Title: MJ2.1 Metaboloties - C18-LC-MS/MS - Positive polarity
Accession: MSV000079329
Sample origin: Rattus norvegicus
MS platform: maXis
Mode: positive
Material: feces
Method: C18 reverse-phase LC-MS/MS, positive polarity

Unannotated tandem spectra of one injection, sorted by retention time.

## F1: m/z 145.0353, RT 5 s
84.9599 <100> 122.0193 <77> 102.9703 <32> 120.9809 <17> 121.9662 <7> 56.9653 <6> 97.0076 <6>

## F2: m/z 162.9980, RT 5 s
139.9822 <100> 116.9662 <52> 84.9599 <45> 140.0298 <21> 102.9702 <15> 80.9452 <14> 120.9809 <8> 105.0336 <4>
134.0123 <4> 98.9558 <4> 143.9969 <3> 138.9864 <3> 55.9349 <3> 140.9823 <3>

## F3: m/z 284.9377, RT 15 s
152.0569 <100> 110.0714 <24> 172.0946 <18> 156.0770 <10> 153.0616 <8> 70.0654 <6> 244.0793 <5> 149.9931 <5>
233.0195 <5> 136.0481 <5> 84.0811 <4> 215.0084 <4> 80.9482 <4> 215.9651 <3>

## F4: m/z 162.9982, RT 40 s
139.9822 <100> 116.9662 <49> 84.9598 <44> 140.0298 <22> 80.9452 <14> 102.9703 <13> 105.0335 <6> 120.9809 <6>
140.9822 <5> 138.9863 <4> 98.9555 <4> 134.0125 <4>

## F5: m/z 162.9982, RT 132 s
139.9823 <100> 116.9662 <48> 84.9599 <42> 140.0297 <28> 80.9452 <15> 102.9703 <14> 138.9854 <6> 120.9808 <5>
140.9822 <5> 105.0335 <5> 134.0126 <4> 136.0755 <4> 98.9556 <4> 138.0343 <3> 143.9970 <3>

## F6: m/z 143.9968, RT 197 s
84.9598 <100> 79.0180 <67> 88.0232 <52> 122.0192 <40> 102.9703 <31> 120.9809 <18> 56.9653 <12> 70.0129 <8>
121.9662 <7> 120.0237 <7> 97.0077 <5> 134.0125 <5>

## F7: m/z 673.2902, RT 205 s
344.1732 <100> 343.1655 <33> 673.2901 <21> 345.1765 <10> 548.2046 <7> 469.2567 <6> 285.1593 <5> 86.0965 <4>
271.1462 <3>

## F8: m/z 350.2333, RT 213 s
350.2364 <100> 166.0862 <92> 147.1167 <41> 121.1014 <36> 333.2075 <35> 273.1593 <35> 331.1902 <34> 148.0756 <33>
180.1017 <33> 107.0853 <30> 95.0854 <30> 165.1023 <28> 315.1958 <26> 332.2230 <26> 105.0696 <24> 83.0856 <23>
93.0699 <15> 133.1011 <14> 285.1848 <14> 119.0855 <14> 149.0966 <13> 70.0654 <13> 81.0700 <13> 145.1013 <12>
86.0963 <12> 135.1170 <12> 109.1015 <12> 171.1164 <11>

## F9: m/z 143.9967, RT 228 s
79.0181 <100> 84.9598 <87> 88.0232 <77> 122.0192 <38> 102.9702 <25> 56.9652 <17> 120.9808 <15> 70.0128 <12>
121.9661 <9> 120.0238 <7> 97.0285 <5> 97.0077 <4> 134.0123 <4> 81.0144 <3>

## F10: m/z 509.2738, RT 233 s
180.1019 <100> 144.0808 <31> 168.1020 <15> 217.0971 <9> 305.1849 <6> 293.1851 <6> 181.1054 <4>

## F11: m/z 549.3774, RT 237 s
549.3776 <100> 481.2447 <5> 86.0964 <4> 180.1014 <3> 84.0805 <3> 72.0810 <3> 363.2494 <3> 269.7095 <3>
426.1322 <3> 112.9202 <3>

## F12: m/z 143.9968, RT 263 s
79.0181 <100> 88.0232 <78> 84.9598 <62> 122.0193 <24> 121.9662 <23> 102.9703 <17> 56.9653 <15> 70.0128 <12>
120.9808 <10> 97.0284 <5> 120.0236 <3> 62.9295 <3>

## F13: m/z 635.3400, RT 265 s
331.1626 <100> 202.0838 <24> 148.0735 <13> 206.0790 <12> 327.1677 <10> 204.0634 <8> 140.0685 <7>

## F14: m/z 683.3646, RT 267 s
266.1021 <100> 194.1178 <68> 303.1694 <30> 220.0973 <25> 319.2022 <22> 204.1019 <21> 391.1883 <18> 126.0913 <16>
168.1020 <12> 293.1855 <11> 178.0865 <10> 176.1075 <8> 345.1810 <7> 267.1049 <5> 134.0963 <4> 222.1120 <3>
329.1852 <3>

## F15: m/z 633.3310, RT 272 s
315.1674 <100> 633.3219 <38> 383.1287 <22> 297.1570 <16> 508.2120 <15> 301.1406 <14> 401.1394 <14> 140.0687 <8>
316.1722 <7> 148.0730 <6> 315.2023 <6> 341.1474 <5> 283.1286 <4> 575.2035 <4> 153.1557 <4> 141.0685 <3>
70.0652 <3>

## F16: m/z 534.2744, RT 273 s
511.2577 <100> 447.2421 <80> 429.2316 <37> 465.2522 <34> 493.2475 <24> 411.2204 <19> 512.2594 <14> 448.2463 <11>
483.2625 <10> 140.0683 <8> 529.2655 <6> 534.2766 <5> 430.2326 <3>

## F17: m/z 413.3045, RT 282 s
109.1013 <100> 413.3097 <99> 69.0701 <56> 395.2956 <52> 107.0855 <49> 95.0855 <45> 81.0701 <38> 201.1273 <38>
93.0700 <34> 145.1013 <31> 159.1166 <28> 121.1010 <18> 287.2009 <17> 157.1017 <16> 119.0854 <16> 185.1330 <15>
105.0699 <14> 313.2172 <14> 67.0545 <13> 173.1330 <13> 147.1170 <13> 215.1445 <12> 227.1800 <12> 278.2479 <12>
199.1480 <12> 133.1007 <11> 131.0854 <11> 159.0800 <11>

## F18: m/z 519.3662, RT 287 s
519.3707 <100> 107.0855 <14> 351.6596 <9> 431.0402 <8> 163.0160 <8> 95.0854 <7> 513.3614 <7> 110.9948 <7>
64.9860 <6> 70.1025 <6> 61.0565 <6> 56.9797 <5>

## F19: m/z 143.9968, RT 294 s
79.0181 <100> 88.0233 <73> 84.9599 <44> 121.9662 <38> 122.0193 <17> 56.9653 <15> 70.0129 <12> 102.9703 <11>
120.9808 <7> 62.9295 <6> 97.0286 <4> 103.9557 <3>

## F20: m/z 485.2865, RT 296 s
467.2756 <100> 237.1104 <13> 468.2800 <13> 441.2965 <6> 77.0223 <6> 75.0266 <5> 251.1792 <4> 467.3328 <4>
121.1012 <4> 95.0856 <4> 169.1022 <4> 413.3024 <4> 107.0858 <3> 468.3423 <3> 159.1175 <3>

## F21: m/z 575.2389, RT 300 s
450.1556 <100> 330.0974 <57> 575.2371 <20> 451.1573 <11> 312.0868 <9> 83.0856 <4> 331.0999 <3>

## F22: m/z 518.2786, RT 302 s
467.2679 <100> 449.2556 <84> 431.2458 <62> 413.2366 <41> 495.2653 <18> 329.0908 <8> 252.9359 <8> 63.0385 <7>

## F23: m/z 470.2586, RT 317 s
447.2422 <100> 429.2310 <23> 448.2456 <12> 430.2336 <3>

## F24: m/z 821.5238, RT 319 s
447.2419 <100> 448.2451 <35> 429.2313 <27> 449.2478 <8> 430.2367 <8> 821.5219 <7> 465.2508 <6>

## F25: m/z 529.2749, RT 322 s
140.0683 <100> 429.2089 <93> 411.1985 <91> 447.2184 <40> 412.2033 <12> 430.2133 <11> 488.2466 <9> 470.2364 <9>
409.1827 <9> 446.2119 <9> 448.2205 <6> 452.2215 <5>

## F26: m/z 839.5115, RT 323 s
411.1985 <100> 429.2088 <68> 412.2023 <15> 409.1831 <14> 446.2097 <14> 447.2141 <13> 445.2019 <13> 443.1869 <5>
430.2118 <4> 413.2037 <4> 465.2242 <4> 464.2105 <3> 428.1886 <3> 613.6263 <3>

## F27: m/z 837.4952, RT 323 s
445.2045 <100> 411.1982 <43> 463.2126 <26> 837.4933 <22> 446.2075 <21> 409.1848 <17> 371.1691 <9> 355.1713 <8>
429.2077 <7> 427.1909 <7> 516.8477 <5> 379.3582 <4> 249.0523 <4> 410.1843 <4> 387.1570 <4>

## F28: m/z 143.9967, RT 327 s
79.0180 <100> 88.0232 <76> 121.9662 <34> 84.9598 <24> 56.9653 <14> 70.0128 <12> 122.0192 <11> 102.9703 <7>
62.9295 <5> 97.0285 <4> 120.9808 <3>

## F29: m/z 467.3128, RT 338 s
467.3143 <100> 184.0733 <34> 104.1071 <22> 105.8710 <3> 321.7626 <3> 130.0904 <2> 111.1295 <2>

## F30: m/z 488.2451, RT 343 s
411.1984 <100> 429.2088 <91> 447.2167 <18> 409.1832 <17> 427.1930 <16> 412.2018 <9> 430.2107 <8> 465.2243 <7>
446.2081 <6> 452.2242 <5> 407.1677 <5> 441.1728 <3> 425.1791 <3>

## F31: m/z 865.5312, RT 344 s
80.9480 <100> 473.2398 <57> 82.9449 <30> 437.2632 <27> 475.2399 <21> 435.2506 <17> 474.2435 <15> 436.2524 <10>
472.2298 <4> 414.2727 <4> 471.2236 <4> 413.2660 <3> 473.3144 <3>

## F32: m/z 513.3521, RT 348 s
441.3351 <100> 495.3439 <67> 459.3459 <37> 405.9050 <33> 54.0256 <24> 63.8995 <23>

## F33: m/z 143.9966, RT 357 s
79.0180 <100> 88.0232 <71> 121.9661 <30> 84.9598 <19> 56.9652 <13> 70.0128 <11> 122.0192 <8> 102.9703 <5>
97.0284 <5> 62.9294 <4>

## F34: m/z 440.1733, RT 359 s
389.1640 <100> 407.1739 <40> 417.1582 <29> 399.1476 <18> 371.1545 <7> 161.0120 <7> 390.1682 <7> 109.1012 <5>
418.1613 <5> 149.0960 <4> 69.0699 <4> 143.0020 <4> 155.0102 <3> 179.0227 <3> 238.9951 <3> 161.9561 <3>

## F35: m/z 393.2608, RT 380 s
393.2618 <100> 149.0237 <41> 150.0269 <22> 51.9198 <4> 57.0705 <4>

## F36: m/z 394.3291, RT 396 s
394.3293 <100> 335.1661 <8> 224.1455 <4> 309.1842 <4> 125.1574 <3> 328.6845 <3> 59.9301 <3> 164.0231 <3>
300.3551 <3> 107.9322 <3> 70.9119 <3> 57.0704 <3> 55.9186 <2>

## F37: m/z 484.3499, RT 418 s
484.3522 <100> 321.2773 <43> 326.0937 <3> 268.0341 <3>

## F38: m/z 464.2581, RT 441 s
395.2106 <100> 418.2274 <32> 377.2005 <21> 400.2156 <16> 396.2133 <8> 391.1800 <4> 413.2229 <3>

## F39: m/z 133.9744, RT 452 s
90.0007 <100> 99.0060 <89> 89.0020 <33> 91.0005 <30> 100.0057 <26> 98.0073 <25> 119.9572 <21> 101.0110 <18>
117.9596 <9> 120.9653 <7> 108.0112 <6> 121.9568 <6> 110.0161 <4> 113.0163 <4> 118.9602 <3>

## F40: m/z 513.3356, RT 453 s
513.3373 <100> 361.2173 <47> 230.0246 <7> 267.4192 <7> 84.8256 <7> 192.3610 <7> 94.1463 <7> 191.5493 <7>
102.4640 <6> 60.1124 <5> 57.5771 <5>

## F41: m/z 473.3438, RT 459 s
141.0733 <100> 99.0264 <31> 159.0840 <26> 107.0852 <7> 181.0855 <5> 51.9003 <3> 51.0709 <3> 55.9973 <3>

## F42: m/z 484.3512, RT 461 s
484.3505 <100> 321.2755 <45> 319.3134 <5> 383.2921 <5> 368.2335 <4> 345.3187 <4> 420.8651 <4>

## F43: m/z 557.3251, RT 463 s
457.2610 <100> 458.2640 <23> 455.2447 <21> 211.8888 <6> 516.2964 <5> 288.7946 <5> 348.8010 <5> 322.0312 <5>
65.0510 <3>

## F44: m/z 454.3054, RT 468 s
454.3032 <100> 319.2609 <20> 158.0338 <14> 90.9763 <3> 226.7457 <2> 258.0321 <2> 216.7654 <2> 186.9372 <2>

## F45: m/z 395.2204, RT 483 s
331.1774 <100> 189.0053 <85> 174.9902 <50> 349.1890 <50> 173.0112 <47> 177.0056 <44> 203.0208 <31> 191.0222 <21>
187.0261 <15> 313.1664 <14> 199.0267 <14> 116.9721 <14> 195.0667 <13> 145.0157 <12> 209.0842 <11> 367.1986 <11>
158.9946 <10> 116.9843 <10> 131.0000 <10> 170.9955 <8> 332.1812 <8> 239.9941 <8> 185.0102 <7> 213.0424 <7>
167.0372 <6> 189.9081 <6> 143.0001 <6> 157.0171 <6>

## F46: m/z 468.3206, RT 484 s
468.3208 <100> 319.2602 <18> 172.0494 <7> 173.0573 <3> 213.0881 <2> 320.2639 <2>

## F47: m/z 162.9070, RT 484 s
105.0335 <100> 122.0709 <46> 116.9720 <12> 123.0786 <12> 121.9564 <12> 128.1505 <10> 136.0859 <10> 95.0662 <9>

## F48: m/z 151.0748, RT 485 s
88.0043 <100> 97.0096 <77> 111.0202 <27> 115.9641 <19> 133.9746 <13> 87.0041 <12> 138.9801 <10> 78.9989 <7>
106.0148 <5> 116.9722 <3> 113.9637 <3>

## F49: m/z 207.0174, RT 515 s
115.9641 <100> 133.9747 <47> 184.0018 <16> 165.1137 <8> 116.9723 <7> 165.9910 <7> 156.9905 <5> 84.9599 <5>
142.9752 <3>

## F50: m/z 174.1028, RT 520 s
153.9369 <100> 135.9259 <20> 151.9411 <10> 94.8999 <9> 134.0715 <9> 171.9482 <9> 135.0661 <9> 148.0873 <7>
135.0921 <7> 135.0550 <7> 116.9715 <6> 101.9926 <5> 59.9758 <4>
